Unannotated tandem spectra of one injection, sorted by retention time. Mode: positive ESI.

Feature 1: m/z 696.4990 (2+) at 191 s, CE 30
Peak m/z	int
101.059	44.6
101.092	33.4
103.075	100.0
105.267	32.9
112.245	34.2
133.086	73.2
138.025	36.1
145.122	72.1
147.101	47.9
165.814	33.1
200.945	34.1
251.115	32.5
279.929	36.4
444.362	33.9
591.062	39.1
640.564	38.1
1191.920	51.9

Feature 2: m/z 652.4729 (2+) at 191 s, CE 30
Peak m/z	int
101.096	74.8
103.075	100.0
106.023	58.5
113.986	57.7
133.086	92.7
147.102	67.9
159.139	71.4
272.032	68.1
279.813	65.7
280.933	63.6
291.359	63.0
1021.630	69.2
1156.900	79.8

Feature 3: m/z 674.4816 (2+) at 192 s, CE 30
Peak m/z	int
101.096	68.0
101.743	31.6
103.075	100.0
117.091	58.4
133.085	85.3
136.826	31.8
145.122	83.7
147.101	72.8
159.137	44.6
189.148	37.5
203.163	45.8
460.861	35.7
463.886	37.2
533.318	41.8
554.963	40.0
753.006	40.2
782.093	38.4
871.387	39.1

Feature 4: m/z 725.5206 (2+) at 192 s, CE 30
Peak m/z	int
102.674	46.3
103.075	100.0
133.087	69.6
133.964	49.2
138.388	52.1
145.122	89.6
159.138	54.2
182.992	49.2
285.764	58.7
354.040	50.6
450.017	58.2

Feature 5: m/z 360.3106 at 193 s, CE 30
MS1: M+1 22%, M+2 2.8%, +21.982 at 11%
Peak m/z	int
52.483	58.7
99.361	80.8
109.656	77.3
135.130	100.0
135.248	95.2
159.195	94.3
214.565	82.8
243.068	97.0

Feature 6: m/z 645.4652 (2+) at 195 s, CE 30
Peak m/z	int
89.059	100.0
103.075	77.4
103.506	24.3
133.085	33.2
145.123	33.0
147.101	30.2
147.125	22.9
159.137	47.2
161.853	26.8
189.687	27.3
203.164	29.0
309.652	24.8
355.758	33.0
447.215	28.7
470.427	31.1
481.695	32.0
953.010	33.2
1106.163	28.8
1183.128	34.6

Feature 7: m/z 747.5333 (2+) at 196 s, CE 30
Peak m/z	int
103.075	44.8
105.069	40.1
109.422	45.9
130.365	44.6
133.086	100.0
147.101	54.9
276.899	51.7
363.033	50.2
557.862	60.6
653.951	59.5
758.647	58.0
974.057	56.4
1116.844	61.0
1374.641	60.8
1467.020	55.7

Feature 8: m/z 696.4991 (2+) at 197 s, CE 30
Peak m/z	int
97.576	50.6
103.075	73.3
104.076	47.5
133.085	87.6
135.495	52.5
141.847	55.4
157.714	49.6
159.138	100.0
178.952	55.5
191.961	51.5
233.224	49.7
376.352	61.5
436.015	51.6
466.723	52.1
483.211	55.5
661.805	60.5
768.760	58.1

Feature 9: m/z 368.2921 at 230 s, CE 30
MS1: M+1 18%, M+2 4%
Peak m/z	int
102.128	100.0

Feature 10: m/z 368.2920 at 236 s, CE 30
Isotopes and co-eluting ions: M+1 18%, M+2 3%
Peak m/z	int
102.127	100.0

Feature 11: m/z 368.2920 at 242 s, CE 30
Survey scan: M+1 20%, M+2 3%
Peak m/z	int
102.128	100.0

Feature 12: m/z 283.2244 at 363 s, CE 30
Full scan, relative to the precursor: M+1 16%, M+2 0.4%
Peak m/z	int
92.009	11.7
202.077	9.1
207.973	9.5
214.917	13.0
283.224	100.0

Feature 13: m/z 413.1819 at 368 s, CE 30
Peak m/z	int
124.951	4.7
283.224	8.6
301.140	10.4
367.175	100.0

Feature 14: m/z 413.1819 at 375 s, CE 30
Peak m/z	int
92.008	4.2
124.952	5.6
189.016	5.1
283.224	8.9
301.141	11.3
367.176	100.0
367.219	5.5

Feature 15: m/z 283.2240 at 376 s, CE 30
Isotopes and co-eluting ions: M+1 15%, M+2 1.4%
Peak m/z	int
89.059	4.8
92.010	3.9
103.006	4.0
242.284	5.2
283.225	100.0

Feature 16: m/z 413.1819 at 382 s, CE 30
Peak m/z	int
124.952	6.9
283.224	8.7
301.141	10.5
367.175	100.0

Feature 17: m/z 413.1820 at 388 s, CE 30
Peak m/z	int
124.952	7.1
189.016	4.5
283.224	10.4
301.140	11.8
367.175	100.0

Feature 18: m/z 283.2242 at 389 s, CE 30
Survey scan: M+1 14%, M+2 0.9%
Peak m/z	int
63.048	3.3
85.101	5.3
92.011	4.6
283.224	100.0

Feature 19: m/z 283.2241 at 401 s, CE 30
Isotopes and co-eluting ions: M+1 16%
Peak m/z	int
65.049	4.3
92.009	8.0
111.983	5.7
283.224	100.0

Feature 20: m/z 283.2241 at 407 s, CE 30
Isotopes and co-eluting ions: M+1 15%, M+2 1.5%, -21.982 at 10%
Peak m/z	int
52.928	14.6
67.061	15.0
92.009	21.6
97.967	17.6
283.226	100.0

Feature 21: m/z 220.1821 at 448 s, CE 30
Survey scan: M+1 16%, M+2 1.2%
Peak m/z	int
204.145	5.2
205.158	100.0
220.179	55.2

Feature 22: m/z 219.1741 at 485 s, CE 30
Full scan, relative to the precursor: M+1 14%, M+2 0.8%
Peak m/z	int
203.142	13.1
219.173	100.0

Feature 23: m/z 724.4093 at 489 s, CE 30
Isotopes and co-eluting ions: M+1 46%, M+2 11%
Peak m/z	int
51.164	4.4
59.279	4.2
68.016	5.3
88.112	100.0
92.010	5.0
140.288	4.5
151.240	5.1

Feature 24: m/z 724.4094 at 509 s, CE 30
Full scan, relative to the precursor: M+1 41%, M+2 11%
Peak m/z	int
88.112	100.0
163.403	4.0
440.156	4.7

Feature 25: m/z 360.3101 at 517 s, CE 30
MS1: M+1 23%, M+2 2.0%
Peak m/z	int
272.053	93.0
305.124	90.0
312.326	100.0

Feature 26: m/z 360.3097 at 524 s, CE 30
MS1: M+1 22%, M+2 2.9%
Peak m/z	int
92.009	100.0
109.102	85.2
201.167	79.5
264.247	73.5

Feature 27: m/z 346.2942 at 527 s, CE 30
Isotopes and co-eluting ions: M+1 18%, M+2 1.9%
Peak m/z	int
60.184	84.0
63.870	91.8
65.036	80.6
70.523	84.0
71.799	84.0
77.318	79.6
85.512	100.0
92.007	99.9
92.986	88.2

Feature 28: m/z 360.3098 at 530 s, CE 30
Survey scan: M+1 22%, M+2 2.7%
Peak m/z	int
92.009	93.3
292.013	98.9
325.367	100.0

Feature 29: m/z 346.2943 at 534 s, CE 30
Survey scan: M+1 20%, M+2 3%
Peak m/z	int
92.010	73.0
203.128	100.0
259.194	83.7
274.708	66.4

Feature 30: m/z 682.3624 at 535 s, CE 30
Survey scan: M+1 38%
Peak m/z	int
61.186	56.8
76.190	64.1
84.092	64.1
90.708	59.3
92.011	100.0
102.367	60.0
110.663	69.7
225.493	72.2
581.233	82.6

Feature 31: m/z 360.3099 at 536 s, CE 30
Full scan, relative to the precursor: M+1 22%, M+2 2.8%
Peak m/z	int
50.620	79.8
55.109	78.6
56.557	76.3
58.584	72.8
59.282	70.1
60.252	74.8
71.841	83.7
75.534	99.5
79.461	81.7
136.192	92.2
294.620	100.0

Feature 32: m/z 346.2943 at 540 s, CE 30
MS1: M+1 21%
Peak m/z	int
67.541	51.8
80.948	100.0
90.711	59.9
141.471	62.5
149.853	59.8

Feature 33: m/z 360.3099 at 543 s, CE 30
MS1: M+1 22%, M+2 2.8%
Peak m/z	int
62.031	85.5
79.959	100.0
100.075	96.8
107.106	94.7

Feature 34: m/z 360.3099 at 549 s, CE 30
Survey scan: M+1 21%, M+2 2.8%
Peak m/z	int
53.173	64.8
143.828	100.0
208.408	92.5
215.476	88.8

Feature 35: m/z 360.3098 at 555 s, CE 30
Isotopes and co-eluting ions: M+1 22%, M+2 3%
Peak m/z	int
60.941	78.1
103.079	84.7
124.937	100.0
239.972	99.4

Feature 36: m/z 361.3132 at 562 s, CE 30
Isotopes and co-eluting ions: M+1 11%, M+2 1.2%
Peak m/z	int
84.069	79.2
94.975	70.1
96.863	91.5
174.097	88.8
218.059	80.3
220.935	100.0

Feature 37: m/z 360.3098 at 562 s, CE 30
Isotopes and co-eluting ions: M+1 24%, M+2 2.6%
Peak m/z	int
50.206	62.3
53.387	67.2
68.589	68.5
69.351	67.7
87.600	75.9
105.440	88.4
118.353	70.3
131.294	80.7
141.166	81.6
170.606	84.1
272.091	100.0
282.464	81.6

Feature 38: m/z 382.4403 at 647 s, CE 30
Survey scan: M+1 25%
Peak m/z	int
382.438	100.0

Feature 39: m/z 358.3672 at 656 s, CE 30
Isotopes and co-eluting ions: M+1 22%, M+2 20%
Peak m/z	int
55.124	5.7
56.739	6.4
62.754	5.5
63.106	5.5
92.010	22.5
155.646	6.7
358.366	100.0

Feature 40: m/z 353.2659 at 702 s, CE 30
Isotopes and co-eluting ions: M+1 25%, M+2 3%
Peak m/z	int
143.851	28.6
163.845	31.4
183.213	29.9
211.080	31.5
353.264	100.0

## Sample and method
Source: Mus musculus
Instrument: Thermo Q Exactive Orbitrap
Run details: material: differentiated adipocytes (cultured cells); strain: 3T3-L1; genotype: wild type; dose: 100 uM; treatment: odd-chain fatty acid mix (FA 15:0, FA 17:0); time: 96 h
Title: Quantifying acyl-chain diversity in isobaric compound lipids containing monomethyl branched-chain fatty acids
